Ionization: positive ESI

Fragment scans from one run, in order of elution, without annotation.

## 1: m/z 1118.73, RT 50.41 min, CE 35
[
763.60  430
828.58  235
833.81  455
895.49  253
962.70  346
990.41  373
1000.61  291
1008.45  999
1075.76  394
1091.62  933
]

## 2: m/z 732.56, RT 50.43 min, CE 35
[
552.45  119
570.48  999
619.51  58
620.48  102
]

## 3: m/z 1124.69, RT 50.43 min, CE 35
[
994.58  68
995.57  84
1037.53  26
1038.60  38
1065.65  999
1066.64  995
1095.63  36
1096.66  39
1105.66  217
1106.65  252
]

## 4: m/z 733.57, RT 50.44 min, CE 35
[
451.30  46
455.55  32
535.56  57
553.45  95
570.28  96
571.40  999
576.52  36
620.84  46
621.52  833
715.45  88
]

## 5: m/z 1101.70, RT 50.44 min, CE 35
[
485.19  200
486.26  101
504.18  64
607.24  113
647.25  369
665.27  999
891.41  113
970.50  77
1043.49  173
1083.58  331
]

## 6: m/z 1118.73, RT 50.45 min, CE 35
[
588.42  292
693.87  180
948.61  193
961.48  202
962.64  212
1008.64  575
1075.45  707
1089.74  305
1090.83  228
1091.69  999
]

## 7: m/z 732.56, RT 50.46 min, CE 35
[
552.51  109
570.36  999
619.42  101
620.50  116
]

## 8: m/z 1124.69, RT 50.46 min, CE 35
[
994.60  63
995.64  63
1037.61  21
1038.70  41
1065.60  808
1066.62  999
1095.66  25
1096.65  40
1105.70  168
1106.64  255
]

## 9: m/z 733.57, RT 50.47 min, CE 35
[
407.29  26
553.56  34
570.38  164
571.43  580
576.78  27
599.42  51
620.84  59
621.49  999
706.28  37
715.48  105
]

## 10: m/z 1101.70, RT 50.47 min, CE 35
[
339.25  57
485.25  177
486.27  95
607.31  97
647.36  261
665.21  999
891.34  54
892.37  49
1043.39  145
1083.68  308
]

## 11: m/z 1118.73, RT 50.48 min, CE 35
[
602.18  252
799.61  137
833.83  162
962.60  458
1008.77  403
1034.94  166
1075.16  238
1088.60  223
1090.58  341
1091.64  999
]

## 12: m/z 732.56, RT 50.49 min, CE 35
[
552.38  98
570.35  999
619.38  79
620.51  135
714.76  22
]

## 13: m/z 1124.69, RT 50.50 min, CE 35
[
994.60  70
995.62  63
1037.70  22
1038.66  34
1065.63  775
1066.64  999
1095.69  37
1096.82  35
1105.66  177
1106.65  275
]

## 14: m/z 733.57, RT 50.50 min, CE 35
[
453.11  28
535.61  23
553.56  36
570.51  180
571.42  869
596.34  24
599.36  127
621.53  999
715.61  81
716.25  37
]

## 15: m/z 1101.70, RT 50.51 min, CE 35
[
339.27  75
485.29  217
486.22  66
607.30  114
647.34  323
665.35  999
891.34  65
970.36  86
1043.46  208
1083.57  346
]

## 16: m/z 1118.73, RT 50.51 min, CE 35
[
847.84  221
916.66  211
970.45  225
976.60  318
1008.72  204
1075.54  203
1089.93  405
1090.77  274
1091.56  999
1099.98  212
]

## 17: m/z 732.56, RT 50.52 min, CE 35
[
552.49  96
570.47  999
619.33  66
620.45  226
714.91  27
]

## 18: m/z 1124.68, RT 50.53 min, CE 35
[
994.53  58
995.60  72
1037.64  32
1038.67  46
1065.67  850
1066.66  999
1095.66  31
1096.75  43
1105.66  168
1106.63  244
]

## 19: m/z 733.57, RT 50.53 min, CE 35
[
552.47  45
553.46  57
570.75  171
571.51  507
599.51  61
612.04  50
619.34  37
621.51  999
659.32  33
715.44  65
]

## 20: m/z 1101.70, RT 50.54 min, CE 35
[
339.23  53
485.37  215
486.39  60
607.29  78
647.34  354
665.33  999
891.36  93
892.37  54
1043.55  178
1083.61  379
]

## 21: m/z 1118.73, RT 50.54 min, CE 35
[
496.80  246
694.99  159
748.61  142
783.80  132
877.40  189
908.89  153
962.79  397
1008.78  320
1091.11  454
1091.78  999
]

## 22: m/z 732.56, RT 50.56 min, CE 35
[
552.52  106
570.42  999
619.53  93
620.42  176
714.62  54
]

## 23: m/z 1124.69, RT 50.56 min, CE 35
[
994.57  54
995.61  57
1037.69  23
1038.67  37
1065.63  678
1066.63  999
1095.63  25
1096.75  40
1105.67  122
1106.68  258
]

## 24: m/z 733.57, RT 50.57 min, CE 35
[
317.32  33
339.61  29
483.63  43
552.89  54
553.65  46
570.71  209
571.51  586
621.44  999
643.93  30
715.43  68
]

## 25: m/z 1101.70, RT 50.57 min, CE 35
[
485.30  200
486.27  94
504.31  57
607.27  104
632.23  53
647.26  266
665.27  999
891.43  72
1043.39  149
1083.53  316
]

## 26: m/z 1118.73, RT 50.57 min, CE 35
[
877.53  202
909.56  216
948.41  141
961.85  172
962.66  235
1002.12  176
1008.10  551
1075.85  151
1090.63  281
1091.73  999
]

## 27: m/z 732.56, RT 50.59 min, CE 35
[
519.33  37
552.53  112
570.34  999
620.35  242
714.50  61
]

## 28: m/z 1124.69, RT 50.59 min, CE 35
[
863.47  32
994.60  86
995.73  67
1038.65  39
1065.65  959
1066.68  999
1095.62  34
1096.59  37
1105.66  209
1106.65  246
]

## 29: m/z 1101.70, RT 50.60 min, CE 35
[
339.20  72
485.28  193
486.14  69
607.34  120
647.30  363
665.22  999
891.35  90
892.51  93
1043.45  176
1083.55  359
]

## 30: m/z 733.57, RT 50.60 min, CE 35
[
453.13  37
535.29  27
553.32  155
570.36  141
571.42  748
599.59  77
619.50  39
621.51  999
706.32  29
715.42  113
]

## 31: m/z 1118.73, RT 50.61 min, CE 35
[
909.59  362
948.66  252
958.01  255
962.51  464
1008.69  999
1013.58  536
1074.57  257
1075.67  617
1091.64  586
1092.25  253
]

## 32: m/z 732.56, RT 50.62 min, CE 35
[
520.26  50
552.51  108
570.32  999
619.40  58
620.45  303
]

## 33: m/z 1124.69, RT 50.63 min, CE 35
[
994.57  79
995.69  72
1037.69  34
1038.76  30
1065.65  999
1066.66  963
1095.67  40
1096.65  39
1105.70  221
1106.68  269
]

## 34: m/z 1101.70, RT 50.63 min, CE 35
[
485.20  222
486.25  99
607.31  112
647.23  363
665.22  999
891.50  99
892.43  86
970.36  98
1043.49  174
1083.57  354
]

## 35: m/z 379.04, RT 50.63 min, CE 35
[
309.98  295
311.00  999
]

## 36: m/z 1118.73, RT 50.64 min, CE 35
[
602.36  254
638.03  173
764.33  209
866.55  297
962.60  543
976.60  295
1007.64  455
1021.87  280
1075.76  253
1091.20  999
]

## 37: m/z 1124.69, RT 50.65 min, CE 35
[
994.63  38
995.58  51
1038.63  32
1065.65  422
1066.65  999
1096.68  27
1105.83  133
1106.72  226
]

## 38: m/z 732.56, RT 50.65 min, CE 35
[
453.17  34
454.27  56
520.35  58
552.55  80
569.87  170
570.56  999
575.46  22
619.83  100
620.50  420
714.36  50
]

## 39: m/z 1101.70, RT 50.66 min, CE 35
[
485.35  223
486.28  72
504.16  61
607.34  111
647.22  281
665.19  999
891.47  75
970.55  70
1043.46  168
1083.66  364
]

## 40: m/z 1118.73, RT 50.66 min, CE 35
[
736.45  390
799.48  479
877.63  423
890.52  559
894.87  518
897.32  377
957.14  380
962.86  388
1008.84  560
1091.51  999
]

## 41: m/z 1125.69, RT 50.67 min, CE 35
[
995.64  70
996.64  69
1039.70  32
1065.95  98
1066.68  908
1067.64  999
1096.67  34
1097.72  32
1106.65  221
1107.70  241
]

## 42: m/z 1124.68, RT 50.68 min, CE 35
[
863.51  33
994.55  65
995.65  51
1037.65  33
1038.61  34
1065.67  999
1066.64  919
1096.70  41
1105.70  220
1106.68  239
]

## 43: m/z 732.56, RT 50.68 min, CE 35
[
520.34  79
552.52  110
570.35  999
575.45  35
598.41  91
610.99  29
619.73  104
620.53  545
714.16  41
714.94  38
]

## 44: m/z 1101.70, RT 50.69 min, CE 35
[
339.18  50
485.27  210
486.37  54
607.28  104
647.37  266
665.27  999
892.35  59
988.39  54
1043.41  163
1083.61  306
]

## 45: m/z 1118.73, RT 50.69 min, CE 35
[
602.38  641
693.73  359
761.59  353
833.38  374
900.71  360
914.61  415
962.77  723
1008.60  999
1075.47  830
1091.78  928
]

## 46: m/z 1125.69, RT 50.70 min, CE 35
[
995.61  70
996.66  53
1038.65  38
1039.73  26
1066.58  999
1067.62  845
1096.63  28
1097.74  30
1106.61  234
1107.62  216
]

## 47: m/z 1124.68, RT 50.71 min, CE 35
[
994.53  68
995.65  75
1037.66  31
1038.67  35
1065.65  999
1066.64  930
1095.58  39
1096.59  33
1105.63  212
1106.60  231
]

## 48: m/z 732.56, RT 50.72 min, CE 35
[
453.09  33
454.33  55
520.30  77
552.52  86
570.34  999
575.57  38
611.40  35
619.63  41
620.48  667
714.49  56
]

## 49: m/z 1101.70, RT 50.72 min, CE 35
[
339.26  69
485.29  166
607.39  75
647.39  352
665.22  999
891.29  100
892.35  56
970.57  76
1043.34  200
1083.52  333
]

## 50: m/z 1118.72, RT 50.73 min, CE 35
[
930.70  201
944.63  182
993.25  187
999.74  271
1008.55  276
1059.94  247
1075.55  175
1089.20  187
1090.58  255
1091.62  999
]

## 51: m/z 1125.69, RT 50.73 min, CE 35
[
864.54  31
995.66  66
996.72  65
1039.57  44
1065.93  101
1066.71  830
1067.66  999
1097.74  36
1106.62  187
1107.65  264
]

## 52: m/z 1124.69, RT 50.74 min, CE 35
[
864.45  27
994.58  61
995.55  76
1037.69  29
1038.70  36
1065.80  845
1066.66  999
1096.71  34
1105.82  177
1106.70  249
]

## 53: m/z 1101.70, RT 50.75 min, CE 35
[
339.21  68
485.29  166
486.31  72
607.34  119
647.30  241
665.31  999
891.38  89
970.47  64
1043.40  136
1083.54  314
]

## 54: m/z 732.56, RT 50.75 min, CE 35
[
454.42  75
519.28  112
520.38  184
552.39  142
569.88  115
570.50  819
598.68  73
619.77  119
620.51  999
714.45  125
]

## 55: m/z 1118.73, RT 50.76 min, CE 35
[
573.52  393
1008.76  999
1028.33  555
1047.47  450
1075.50  883
1089.96  427
1090.64  540
1091.49  960
1092.12  393
1101.21  399
]

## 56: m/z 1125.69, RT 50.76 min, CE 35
[
995.83  64
996.65  65
1038.69  21
1039.60  34
1066.61  641
1067.66  999
1096.63  23
1097.79  35
1106.66  125
1107.72  238
]

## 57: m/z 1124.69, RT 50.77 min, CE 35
[
994.60  64
995.64  76
1037.65  25
1038.66  36
1065.66  750
1066.63  999
1095.69  31
1096.73  32
1105.70  187
1106.63  222
]

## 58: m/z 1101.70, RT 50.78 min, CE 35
[
485.25  289
486.18  91
607.24  180
647.35  370
665.26  999
891.52  107
892.39  79
988.44  80
1043.42  178
1083.58  447
]

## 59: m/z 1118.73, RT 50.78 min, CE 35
[
537.29  212
654.35  174
703.59  183
750.34  206
877.48  252
955.38  181
962.67  220
1008.62  402
1076.00  319
1091.66  999
]

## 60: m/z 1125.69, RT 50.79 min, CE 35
[
995.64  59
996.66  70
1038.50  30
1039.54  36
1066.64  936
1067.65  999
1096.67  31
1097.70  33
1106.62  207
1107.63  305
]

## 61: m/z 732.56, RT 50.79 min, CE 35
[
453.33  74
471.32  59
519.29  129
520.30  107
520.97  53
552.55  63
570.52  672
598.42  57
620.36  999
714.47  136
]

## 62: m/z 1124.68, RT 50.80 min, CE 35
[
863.56  25
994.59  77
995.61  61
1038.65  30
1065.68  935
1066.67  999
1095.67  37
1096.72  35
1105.69  232
1106.68  245
]

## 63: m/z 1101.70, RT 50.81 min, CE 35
[
485.29  323
486.29  99
607.28  107
647.31  351
665.27  999
891.42  91
892.54  104
970.37  74
1043.35  126
1083.54  374
]

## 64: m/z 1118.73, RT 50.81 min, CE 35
[
602.86  235
768.63  162
916.52  192
1008.71  265
1073.58  176
1075.84  462
1089.37  509
1091.03  362
1091.68  999
1100.28  236
]

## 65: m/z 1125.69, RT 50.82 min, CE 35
[
995.60  87
996.70  56
1038.56  40
1066.06  215
1066.71  999
1067.63  879
1096.64  54
1097.72  36
1106.63  282
1107.67  258
]

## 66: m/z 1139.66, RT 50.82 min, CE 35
[
1010.53  42
1053.60  26
1081.56  999
1111.71  20
1121.63  363
]

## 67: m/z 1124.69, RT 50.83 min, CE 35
[
994.54  71
995.67  67
1037.64  34
1038.66  33
1065.67  999
1066.62  870
1095.63  40
1096.64  35
1105.66  255
1106.67  226
]

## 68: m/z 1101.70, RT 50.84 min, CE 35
[
485.32  193
486.29  100
504.35  76
607.21  90
647.32  368
665.26  999
892.51  68
970.51  66
1043.37  167
1083.59  428
]

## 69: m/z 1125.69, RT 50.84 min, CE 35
[
995.60  59
996.68  36
1038.73  33
1039.78  21
1066.61  999
1067.64  546
1096.63  39
1106.65  222
1107.64  148
]

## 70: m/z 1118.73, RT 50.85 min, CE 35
[
694.68  590
763.69  436
816.28  311
877.63  368
895.49  347
964.12  394
1000.79  400
1008.44  999
1075.58  993
1091.35  729
]

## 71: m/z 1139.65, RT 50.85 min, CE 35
[
1010.64  35
1053.66  33
1080.97  91
1081.61  999
1111.71  30
1121.60  412
]

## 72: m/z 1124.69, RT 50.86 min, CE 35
[
994.54  58
995.65  95
1037.64  30
1038.76  42
1065.67  905
1066.66  999
1095.67  34
1096.74  31
1105.66  199
1106.66  260
]

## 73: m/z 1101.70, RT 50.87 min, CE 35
[
485.30  261
486.21  82
504.27  57
607.17  98
647.28  379
665.20  999
745.37  65
891.26  84
1043.46  165
1083.62  333
]

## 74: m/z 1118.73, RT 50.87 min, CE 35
[
736.50  146
763.68  111
828.28  125
877.30  264
928.60  117
948.53  121
962.77  141
1075.57  237
1089.49  384
1091.68  999
]

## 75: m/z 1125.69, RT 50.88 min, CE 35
[
995.59  74
996.55  57
1038.59  39
1039.65  38
1065.97  128
1066.70  999
1067.63  931
1097.64  35
1106.62  227
1107.62  240
]

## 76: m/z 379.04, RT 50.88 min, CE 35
[
309.97  319
310.94  999
]

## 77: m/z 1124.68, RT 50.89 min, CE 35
[
863.43  29
994.68  71
995.73  62
1037.63  25
1038.62  35
1065.69  800
1066.65  999
1096.72  44
1105.67  230
1106.65  228
]

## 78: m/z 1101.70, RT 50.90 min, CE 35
[
485.27  238
486.19  92
607.30  87
647.29  340
665.25  999
891.47  108
892.37  69
970.55  70
1043.55  129
1083.53  271
]

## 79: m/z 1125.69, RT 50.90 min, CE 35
[
995.59  54
996.62  66
1038.44  23
1039.64  35
1066.57  641
1067.64  999
1096.78  28
1097.78  36
1106.65  150
1107.66  272
]

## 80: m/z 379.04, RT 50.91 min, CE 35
[
309.98  291
310.97  999
]

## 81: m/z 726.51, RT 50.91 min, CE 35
[
272.28  591
326.48  340
420.52  442
609.30  346
614.43  999
628.56  461
642.75  296
670.74  318
707.66  556
708.53  432
]

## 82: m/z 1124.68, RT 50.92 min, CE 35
[
864.60  27
994.52  38
995.59  71
1038.67  38
1065.63  586
1066.62  999
1067.63  24
1096.68  40
1105.65  124
1106.63  257
]

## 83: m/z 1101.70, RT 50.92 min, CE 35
[
485.26  249
486.06  96
607.26  100
647.36  314
665.30  999
891.29  88
892.43  71
970.49  59
1043.35  132
1083.70  338
]

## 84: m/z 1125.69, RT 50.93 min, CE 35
[
995.70  71
996.63  74
1038.73  35
1039.65  43
1066.07  186
1066.72  853
1067.65  999
1097.54  43
1106.65  221
1107.64  284
]

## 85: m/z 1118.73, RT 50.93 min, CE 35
[
411.20  344
586.29  406
600.45  334
799.70  298
906.29  256
914.52  621
1008.69  862
1088.54  324
1089.68  646
1091.57  999
]

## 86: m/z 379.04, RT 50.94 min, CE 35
[
310.01  315
310.96  999
]

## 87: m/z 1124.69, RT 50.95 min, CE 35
[
994.57  79
995.59  70
1037.55  30
1038.61  38
1065.64  999
1066.64  986
1095.64  30
1096.68  38
1105.67  235
1106.65  261
]

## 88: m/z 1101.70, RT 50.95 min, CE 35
[
339.13  69
485.29  261
486.43  80
607.22  76
647.33  330
665.36  999
891.41  87
892.46  75
1043.49  242
1083.59  327
]

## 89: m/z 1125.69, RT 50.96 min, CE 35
[
995.64  81
996.71  53
1038.69  44
1039.68  35
1066.62  999
1067.64  813
1096.61  37
1097.62  34
1106.64  225
1107.67  219
]

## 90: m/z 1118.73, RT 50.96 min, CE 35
[
602.53  577
606.46  361
785.48  279
816.42  592
957.53  317
962.75  363
1008.74  890
1075.23  561
1089.57  822
1091.71  999
]

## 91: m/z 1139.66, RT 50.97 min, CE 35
[
1010.57  42
1053.59  27
1081.59  999
1111.75  23
1121.62  393
]

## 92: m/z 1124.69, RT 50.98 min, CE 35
[
994.57  66
995.59  69
1037.74  34
1038.71  41
1065.63  999
1066.64  893
1095.65  31
1096.69  37
1105.66  236
1106.66  233
]

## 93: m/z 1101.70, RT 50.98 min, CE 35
[
485.32  274
486.27  66
607.26  86
647.37  332
665.30  999
891.42  97
970.60  65
1043.42  130
1073.66  68
1083.65  367
]

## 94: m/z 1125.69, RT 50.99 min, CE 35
[
864.57  24
995.64  59
996.64  48
1038.68  30
1039.65  24
1066.61  999
1067.62  643
1096.64  41
1106.64  220
1107.66  159
]

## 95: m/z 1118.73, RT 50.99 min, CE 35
[
761.43  317
833.54  333
917.02  350
956.67  419
962.49  344
1008.71  977
1075.75  597
1089.41  390
1090.95  430
1091.61  999
]

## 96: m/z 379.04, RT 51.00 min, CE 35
[
309.97  337
310.98  999
]

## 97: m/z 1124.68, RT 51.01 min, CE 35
[
994.61  60
995.63  76
1037.65  24
1038.67  41
1065.65  785
1066.66  999
1095.65  24
1096.67  41
1105.76  223
1106.71  223
]

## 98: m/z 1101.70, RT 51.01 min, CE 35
[
339.27  80
485.26  275
486.18  85
607.27  114
647.30  290
664.80  87
665.42  999
891.42  99
1043.35  177
1083.60  380
]

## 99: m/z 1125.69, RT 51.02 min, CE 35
[
995.68  64
996.66  47
1038.65  27
1039.58  32
1066.66  999
1067.64  707
1096.61  36
1097.77  36
1106.63  229
1107.68  185
]

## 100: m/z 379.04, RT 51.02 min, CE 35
[
310.06  393
310.96  999
]

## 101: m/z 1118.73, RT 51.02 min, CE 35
[
493.11  343
722.21  316
781.32  275
877.45  314
893.91  634
1007.62  363
1008.70  522
1075.54  566
1089.72  622
1091.46  999
]

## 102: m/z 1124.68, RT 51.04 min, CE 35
[
994.59  70
995.64  56
1037.65  35
1038.79  29
1065.65  999
1066.63  819
1095.66  36
1096.64  27
1105.71  218
1106.67  198
]

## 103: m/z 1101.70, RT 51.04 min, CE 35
[
485.31  241
486.24  117
607.27  79
647.27  313
665.20  999
891.36  78
892.36  85
970.62  76
1043.50  154
1083.67  372
]

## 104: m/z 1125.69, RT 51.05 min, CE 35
[
995.65  70
996.58  53
1038.75  26
1039.57  24
1066.58  999
1067.61  671
1096.63  34
1097.62  28
1106.70  205
1107.65  176
]

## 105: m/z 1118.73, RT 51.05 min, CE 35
[
879.97  155
896.77  143
910.48  237
911.28  268
962.48  470
1007.56  318
1008.58  514
1075.75  248
1090.74  299
1091.59  999
]

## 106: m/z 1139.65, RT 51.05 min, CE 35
[
1010.67  37
1053.63  25
1081.60  999
1082.71  24
1111.63  23
1121.64  387
]

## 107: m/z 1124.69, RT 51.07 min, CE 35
[
994.60  60
995.58  71
1037.71  33
1038.70  35
1065.66  807
1066.64  999
1095.61  25
1096.71  40
1105.65  157
1106.71  256
]

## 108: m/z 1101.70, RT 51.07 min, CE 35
[
485.24  231
486.21  89
607.26  85
647.32  302
665.20  999
891.45  69
892.47  98
970.54  79
1043.51  172
1083.67  411
]

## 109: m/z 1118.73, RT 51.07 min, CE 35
[
768.12  122
778.51  199
892.85  232
962.37  222
1007.70  188
1008.58  272
1009.19  153
1013.46  141
1089.74  211
1091.45  999
]

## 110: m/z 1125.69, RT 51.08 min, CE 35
[
995.65  63
996.61  43
1038.70  38
1039.70  21
1066.62  999
1067.64  675
1096.65  31
1097.76  24
1106.65  232
1107.66  164
]

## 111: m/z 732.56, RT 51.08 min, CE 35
[
453.34  44
520.93  26
552.55  93
570.36  999
598.50  59
619.64  59
620.49  625
622.16  80
658.95  26
715.17  42
]

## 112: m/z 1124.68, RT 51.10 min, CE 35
[
994.56  73
995.70  57
1037.72  35
1038.63  32
1065.66  999
1066.64  817
1095.64  36
1096.66  30
1105.66  211
1106.66  199
]

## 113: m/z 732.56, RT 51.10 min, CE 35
[
290.21  24
453.50  39
500.47  26
534.25  28
552.50  82
570.37  999
598.72  34
619.75  83
620.56  701
714.53  27
]

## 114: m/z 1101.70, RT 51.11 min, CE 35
[
485.30  184
486.21  89
607.29  90
647.22  283
665.34  999
891.34  111
892.47  74
970.44  79
1043.37  185
1083.56  342
]

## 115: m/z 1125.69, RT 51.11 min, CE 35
[
995.61  60
996.61  78
1038.72  42
1039.69  43
1066.04  145
1066.80  960
1067.65  999
1097.70  51
1106.58  202
1107.67  315
]

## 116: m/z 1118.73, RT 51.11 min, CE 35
[
647.18  250
851.89  321
943.53  311
962.73  409
1005.50  292
1074.92  651
1089.62  302
1090.55  472
1091.32  999
1091.94  374
]

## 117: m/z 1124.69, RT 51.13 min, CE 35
[
863.61  23
994.57  81
995.71  61
1038.66  35
1065.68  999
1066.65  877
1095.57  39
1096.67  32
1105.66  229
1106.73  234
]

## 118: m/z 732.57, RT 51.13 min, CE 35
[
552.63  136
570.35  999
593.36  23
597.68  29
598.53  57
612.23  29
620.37  604
622.39  39
714.36  49
]
